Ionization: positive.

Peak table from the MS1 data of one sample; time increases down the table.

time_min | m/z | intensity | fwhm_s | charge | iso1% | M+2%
6.02 | 628.294 | 1.0e4 | 3 | 1 | 29 | -
6.02 | 643.279 | 9.2e3 | 4 | - | - | -
6.02 | 551.313 | 8.3e3 | 2 | 2 | 57 | -
6.02 | 588.314 | 7.6e3 | 3 | 1 | 36 | -
6.02 | 330.622 | 5.5e3 | 3 | - | - | -
6.02 | 327.077 | 5.0e3 | 4 | - | - | -
6.02 | 544.576 | 4.5e3 | 2 | - | - | -
6.03 | 330.125 | 1.3e4 | 4 | - | - | -
6.03 | 319.192 | 6.0e3 | 4 | 1 | 19 | -
6.03 | 288.648 | 5.4e3 | 3 | - | - | -
6.04 | 436.282 | 1.7e4 | 4 | - | - | -
6.05 | 546.351 | 9.9e3 | 5 | 1 | 27 | -
6.06 | 272.933 | 6.7e3 | 5 | - | - | -
6.07 | 255.945 | 1.1e4 | 6 | - | - | -
6.07 | 185.114 | 7.4e3 | 17 | - | - | -
6.07 | 236.999 | 4.8e3 | 5 | - | - | -
6.09 | 330.335 | 1.4e4 | 3 | 1 | 20 | -
6.10 | 448.342 | 1.9e4 | 3 | 1 | 30 | -
6.10 | 386.327 | 1.5e4 | 3 | 1 | 25 | -
6.11 | 466.292 | 2.3e4 | 3 | 1 | 22 | -
6.11 | 468.343 | 5.7e3 | 3 | - | - | -
6.12 | 235.169 | 2.5e4 | 3 | - | - | -
6.13 | 273.646 | 1.4e4 | 3 | 2 | 29 | -
6.13 | 530.321 | 6.9e3 | 4 | 1 | 27 | -
6.14 | 528.307 | 6.6e3 | 3 | 1 | 30 | -
6.15 | 246.623 | 2.0e4 | 3 | 2 | 22 | -
6.15 | 476.274 | 1.5e4 | 3 | 1 | 23 | -
6.15 | 340.321 | 1.3e4 | 5 | - | - | -
6.15 | 492.240 | 9.8e3 | 3 | 1 | 25 | -
6.15 | 449.196 | 9.2e3 | 3 | 1 | 23 | -
6.15 | 452.277 | 7.7e3 | 3 | 1 | 22 | -
6.15 | 286.310 | 2.8e4 | 3 | 1 | 19 | -
6.15 | 570.354 | 1.8e4 | 3 | 1 | 30 | -
6.15 | 546.354 | 8.3e3 | 3 | - | - | -
6.16 | 304.655 | 5.9e3 | 3 | 2 | 42 | -
6.17 | 462.297 | 3.1e4 | 3 | 1 | 22 | 5
6.17 | 597.281 | 2.1e4 | 3 | 1 | 29 | -
6.17 | 276.650 | 1.9e4 | 3 | 2 | 32 | -
6.17 | 184.073 | 4.1e4 | 3 | - | - | -
6.17 | 496.745 | 3.2e4 | 2 | - | - | -
